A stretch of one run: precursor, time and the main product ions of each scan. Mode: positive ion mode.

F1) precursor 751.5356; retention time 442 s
Intense, 30-100%: 751.5358
Moderate, 5-30%: 495.2904; 497.3051
Faint, 0-5%: 115.0841; 117.0643; 145.0269; 173.1333; 203.0329; 237.2071; 239.2243; 311.2468; 312.2529; 313.2619; 473.3067; 496.2936; 498.3066; 748.6180; 748.6989; 749.5222; 749.6194

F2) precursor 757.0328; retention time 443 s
Intense, 30-100%: 757.0326
Moderate, 5-30%: 173.1336; 753.5410; 754.5483
Faint, 0-5%: 115.0847; 175.1099; 185.1143; 214.1395; 231.1807; 243.1627; 268.2490; 272.1832; 311.2491; 496.2929; 754.7441; 755.0135

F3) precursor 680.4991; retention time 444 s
Intense, 30-100%: 290.2337; 678.4842; 680.4984
Moderate, 5-30%: 124.9949; 291.2383; 308.1650; 310.1619; 377.2612; 394.3250; 413.2365; 414.2404; 415.2333
Faint, 0-5%: 250.2023; 268.2523; 292.2414; 309.1649; 311.2866; 312.2894; 352.3831; 361.2618; 395.3257; 398.3831; 399.3925; 410.2918; 417.2891; 440.2129; 442.2085; 473.3887; 644.5279; 645.5209; 677.3732; 677.4363; 677.4908; 677.5551; 677.6673; 678.6803

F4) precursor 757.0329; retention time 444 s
Intense, 30-100%: 757.0322
Moderate, 5-30%: 753.5401; 754.5435
Faint, 0-5%: 101.0416; 115.0837; 117.0640; 173.1328; 214.1387; 231.1779; 268.2491; 497.2913; 498.3077; 754.6198; 754.7468

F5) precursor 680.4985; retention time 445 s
Intense, 30-100%: 290.2336; 413.2371; 678.4839; 680.4989
Moderate, 5-30%: 124.9952; 291.2370; 308.1646; 311.2835; 377.2575; 394.3219; 414.2419; 415.2339
Faint, 0-5%: 193.0659; 219.1556; 226.2012; 250.2009; 268.2469; 292.2415; 297.2647; 309.1678; 310.1623; 311.1612; 352.3867; 361.2627; 378.2640; 396.3781; 399.3935; 409.2827; 416.2357; 417.2947; 440.2156; 644.5207; 645.5323; 677.4828; 677.5500; 678.6558

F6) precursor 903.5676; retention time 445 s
Intense, 30-100%: 538.2542; 625.2659; 626.2675; 903.5674
Moderate, 5-30%: 503.2415; 520.2443; 521.2514; 533.2550; 537.2490; 539.2576; 565.2440; 566.2485; 567.2535; 581.2759; 582.2766; 591.2551; 592.2675; 593.2747; 594.2763; 607.2541; 608.2618; 624.2565; 627.2784; 869.5269; 885.5583; 886.5604; 901.5522
Faint, 0-5%: 504.2408; 519.2374; 606.2454; 609.2670; 799.5582; 814.5098; 870.5246; 884.5462; 887.5584

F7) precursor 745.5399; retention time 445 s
Intense, 30-100%: 173.1333; 311.2479; 313.2632; 549.4858; 742.0053
Moderate, 5-30%: 115.0837; 117.0651; 174.1355; 185.1146; 231.1805; 233.1591; 243.1585; 250.2005; 255.1448; 268.2531; 312.2545; 314.2690; 369.2524; 371.2357; 429.2751; 495.2899; 497.3094; 543.3792; 550.4913; 655.6354; 741.5069; 742.5125; 742.7389; 743.0198; 743.4629; 743.5015; 743.5540; 743.7372; 745.5505
Faint, 0-5%: 219.1580; 487.3227

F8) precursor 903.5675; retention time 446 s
Intense, 30-100%: 538.2545; 565.2458; 593.2750; 625.2668; 626.2698; 627.2782; 901.5527; 903.5656
Moderate, 5-30%: 492.2490; 503.2399; 519.2335; 520.2418; 521.2488; 533.2512; 537.2455; 539.2584; 548.2776; 566.2493; 567.2582; 581.2745; 582.2794; 591.2586; 592.2638; 594.2767; 606.2455; 607.2545; 608.2606; 624.2570; 628.2788; 814.5053; 867.5400; 869.5240; 870.5320; 884.5463; 885.5542; 886.5618

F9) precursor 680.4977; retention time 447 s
Intense, 30-100%: 678.4850
Moderate, 5-30%: 124.9953; 226.2002; 290.2350; 308.1653; 309.1683; 310.1639; 311.2820; 394.3268; 413.2358; 440.2067; 677.4939; 677.6732; 678.6679
Faint, 0-5%: 139.0122; 191.0834; 219.1575; 250.2039; 268.2525; 291.2380; 297.2683; 311.1645; 312.2861; 361.2644; 377.2596; 396.3820; 398.3898; 399.3402; 405.2153; 410.2887; 414.2373; 415.2354; 417.2853; 442.2209; 677.5594; 678.4068

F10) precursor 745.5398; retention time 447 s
Intense, 30-100%: 115.0845; 173.1336; 311.2483; 313.2639; 549.4872; 742.0075; 742.7365; 743.5864
Moderate, 5-30%: 117.0636; 174.1365; 185.1147; 214.1423; 231.1794; 268.2488; 311.2107; 312.2526; 313.1851; 314.2697; 369.2528; 429.2803; 485.3407; 495.2944; 497.3117; 543.3833; 545.3566; 550.4872; 627.6149; 655.6404; 656.6393; 741.7279; 742.5015; 742.6358; 743.0157; 743.4623; 743.7408

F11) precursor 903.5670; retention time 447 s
Intense, 30-100%: 538.2543; 593.2751; 625.2650; 626.2715; 627.2789; 885.5538; 901.5483; 903.5663
Moderate, 5-30%: 503.2420; 520.2429; 521.2516; 533.2534; 534.2567; 537.2466; 539.2619; 548.2747; 565.2434; 566.2512; 567.2592; 581.2758; 591.2583; 592.2665; 594.2783; 595.2748; 607.2552; 608.2618; 609.2656; 624.2608; 628.2771; 814.5067; 867.5479; 869.5287; 870.5280; 883.5448; 884.5525; 886.5568

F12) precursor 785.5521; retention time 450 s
Intense, 30-100%: 785.5509
Moderate, 5-30%: 173.1327
Faint, 0-5%: 115.0835; 116.0429; 117.0637; 124.0634; 137.0322; 174.1364; 185.1145; 189.1452; 214.1376; 231.1816; 243.1633; 255.1455; 268.2506; 311.2511; 313.2609; 352.2726; 355.0605; 505.2013; 782.5459; 782.6041; 782.6882; 782.7541; 783.0283; 783.1320; 783.1901; 783.5527; 783.6006; 783.7125; 784.0270

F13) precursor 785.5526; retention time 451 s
Intense, 30-100%: 785.5520
Faint, 0-5%: 115.0838; 173.1346; 185.1142; 214.1361; 231.1811; 243.1631; 253.0900; 268.2517; 272.1920; 295.1377; 311.2497; 355.0639; 485.3406; 782.1526; 782.1886; 782.4673; 782.5948; 782.6410; 782.7193; 782.7678; 783.0156; 783.1154; 783.1942; 783.5335; 783.6243; 783.7371; 784.0223

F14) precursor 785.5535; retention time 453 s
Intense, 30-100%: 785.5530
Moderate, 5-30%: 173.1324
Faint, 0-5%: 115.0842; 116.0877; 124.0609; 174.1364; 185.1168; 197.0650; 214.1356; 231.1808; 243.1610; 289.2246; 299.0447; 299.0702; 300.0489; 307.1387; 355.0612; 371.2368; 429.0858; 782.1296; 782.5852; 782.7374; 783.0334; 783.1406; 783.5281; 783.6768; 784.0239

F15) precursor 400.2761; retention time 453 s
Intense, 30-100%: 400.2762
Faint, 0-5%: 123.0136; 179.0460; 213.0369; 397.4209

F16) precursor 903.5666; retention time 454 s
Intense, 30-100%: 538.2540; 565.2422; 593.2750; 625.2667; 626.2707; 869.5260; 901.5511; 903.5655
Moderate, 5-30%: 492.2482; 503.2418; 519.2366; 520.2445; 521.2505; 533.2521; 534.2534; 537.2482; 539.2593; 548.2759; 566.2462; 581.2760; 591.2595; 592.2670; 594.2767; 606.2444; 607.2521; 608.2604; 609.2635; 624.2587; 627.2753; 628.2779; 867.5444; 870.5300; 883.5426; 884.5466; 885.5499; 886.5596

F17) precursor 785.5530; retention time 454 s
Intense, 30-100%: 785.5522
Moderate, 5-30%: 173.1335
Faint, 0-5%: 115.0829; 116.0479; 117.0653; 174.1361; 185.1149; 214.1402; 231.1796; 233.1548; 238.0649; 243.1591; 255.1427; 272.1837; 289.2278; 299.0518; 371.2314; 387.2635; 427.3001; 429.2827; 782.1703; 782.5330; 782.7314; 783.1198; 783.5737

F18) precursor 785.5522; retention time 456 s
Intense, 30-100%: 785.5518
Faint, 0-5%: 115.0843; 117.0640; 173.1326; 185.1132; 210.1311; 214.1397; 231.1780; 232.1840; 237.0630; 243.1631; 272.1801; 299.0485; 301.2070; 301.7068; 429.2810; 782.1936; 782.5212; 782.5616; 782.6277; 782.7494; 783.5273; 783.6191; 783.6536; 783.7081; 784.0229

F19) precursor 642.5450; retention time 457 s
Intense, 30-100%: 290.2332; 375.2779; 642.5443
Moderate, 5-30%: 283.2502; 291.2365; 376.2826
Faint, 0-5%: 109.0748; 123.0150; 125.0676; 137.0348; 151.0885; 195.0825; 237.0966; 255.2192; 256.2258; 276.2206; 284.2547; 292.2365; 311.2857; 368.3763; 377.2926; 415.3082; 639.3952; 639.4662; 639.6592; 639.9639; 640.4312; 640.5220; 640.5853; 640.6276

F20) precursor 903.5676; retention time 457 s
Intense, 30-100%: 538.2571; 565.2454; 625.2669; 626.2713; 903.5676
Moderate, 5-30%: 503.2432; 520.2456; 521.2552; 537.2506; 539.2559; 566.2482; 575.2711; 581.2770; 592.2637; 593.2730; 594.2811; 606.2453; 607.2542; 608.2540; 609.2689; 624.2579; 627.2770; 631.2551; 799.5635; 885.5563; 886.5627; 887.5676; 901.5593
Faint, 0-5%: 515.2429; 522.2506; 533.2542; 567.2460; 582.2751; 591.2530; 610.2731; 869.5334

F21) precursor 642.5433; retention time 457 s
Intense, 30-100%: 290.2345; 375.2772; 642.5430
Moderate, 5-30%: 283.2495; 291.2382; 311.2849; 376.2831; 639.4534; 639.9590; 640.5258
Faint, 0-5%: 123.0110; 124.9938; 193.0673; 237.0901; 255.1081; 255.2194; 256.2253; 276.2183; 290.1923; 291.1451; 339.1349; 415.3122; 579.2584; 639.3848; 639.6154; 640.6707

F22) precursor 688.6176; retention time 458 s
Intense, 30-100%: 685.4387; 688.6179
Moderate, 5-30%: 685.6677; 686.4362; 686.5789; 686.6652
Faint, 0-5%: 137.0328; 155.0259; 168.0343; 182.0677; 211.0770; 223.0770; 268.2509; 280.1669; 290.2324; 309.1504; 365.1874; 406.3203; 419.3026; 422.3427; 423.3092; 434.2684; 516.5075; 599.5734; 600.5349; 618.5244; 685.5226; 685.5765; 685.9555

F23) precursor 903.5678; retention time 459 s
Intense, 30-100%: 538.2537; 565.2448; 593.2754; 625.2656; 626.2719; 903.5663
Moderate, 5-30%: 503.2410; 504.2391; 520.2474; 521.2527; 537.2469; 539.2535; 566.2487; 567.2502; 575.2624; 581.2753; 591.2583; 592.2679; 594.2794; 607.2567; 608.2609; 609.2696; 624.2527; 627.2720; 885.5572; 886.5580; 901.5494
Faint, 0-5%: 522.2548; 533.2531; 548.2849; 582.2781; 606.2438; 610.2806; 631.2496; 869.5283; 883.5492

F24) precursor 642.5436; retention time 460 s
Intense, 30-100%: 290.2339; 375.2804; 642.5434
Moderate, 5-30%: 209.0578; 283.2522; 291.2373; 311.2800; 376.2878; 639.4503; 639.5301; 639.9492; 640.5311; 640.5742; 640.6764; 640.9431
Faint, 0-5%: 181.0633; 197.0604; 255.2238; 312.2900; 377.2958; 380.2013; 383.1611; 567.3063; 639.5760; 639.6801; 640.4581

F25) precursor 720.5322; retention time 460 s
Intense, 30-100%: 720.5321
Moderate, 5-30%: 124.9951; 308.1649
Faint, 0-5%: 104.0342; 105.0418; 123.0182; 125.9978; 139.0119; 140.0156; 250.2005; 272.1845; 309.1673; 310.1610; 311.1631; 403.3134; 404.3102; 440.2170; 587.4620; 600.5278; 717.5156; 717.5957; 718.5277; 718.6451

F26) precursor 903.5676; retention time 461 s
Intense, 30-100%: 538.2562; 565.2458; 593.2735; 625.2665; 626.2659; 903.5687
Moderate, 5-30%: 503.2431; 520.2469; 521.2542; 537.2444; 539.2585; 566.2435; 575.2663; 581.2718; 591.2621; 592.2679; 594.2787; 607.2551; 608.2574; 609.2718; 624.2562; 627.2781; 631.2558; 885.5569; 886.5596; 900.5411; 901.5560
Faint, 0-5%: 504.2454; 522.2541; 533.2524; 547.2418; 567.2451; 581.2188; 606.2486; 883.5413; 887.5612

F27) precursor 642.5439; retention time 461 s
Intense, 30-100%: 290.2343; 375.2807; 642.5430
Moderate, 5-30%: 181.0687; 255.2197; 283.2477; 291.2379; 311.2844; 376.2886; 639.4577; 639.5209; 639.6597; 640.4582; 640.5229; 640.6544
Faint, 0-5%: 191.0536; 267.1080; 284.2534; 290.2007; 292.2381; 380.2185; 389.2959; 415.3098; 416.3118; 599.4797; 638.9461; 639.3299; 639.9587; 640.4207; 640.5879

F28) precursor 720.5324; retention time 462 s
Intense, 30-100%: 720.5322
Moderate, 5-30%: 124.9949; 308.1649; 310.1620
Faint, 0-5%: 105.0403; 126.0000; 139.0128; 219.1598; 250.2026; 272.1856; 309.1680; 311.1610; 403.3122; 404.3134; 410.2035; 435.3353; 440.2129; 718.5143; 718.6647

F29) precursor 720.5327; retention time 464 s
Intense, 30-100%: 720.5322
Moderate, 5-30%: 124.9951; 308.1646; 310.1621
Faint, 0-5%: 125.9994; 139.0127; 250.2023; 272.1879; 309.1685; 311.1654; 403.3111; 404.3159; 435.3357; 440.2106; 442.2135; 718.5198

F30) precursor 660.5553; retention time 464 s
Intense, 30-100%: 290.2330; 660.5509
Moderate, 5-30%: 95.0553; 124.9955; 207.0829; 268.2528; 291.2392; 329.1471; 361.2652; 393.3340; 394.3243; 495.2626; 657.5247; 657.5824; 657.6708; 658.5672; 658.6218; 658.6763
Faint, 0-5%: 139.0103; 181.0614; 250.2063; 395.3187; 495.3596; 513.2829; 571.5236; 657.4106; 657.4478; 658.4204

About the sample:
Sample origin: Moorena bouillonii
Mass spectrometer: impact HD
Setting: Solomon Islands
Extract: dichloromethane-methanol (2:1)
Shrimp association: shrimp
Material: cyanobacterial biomass
Dataset: Moorena bouillonii extracts
MassIVE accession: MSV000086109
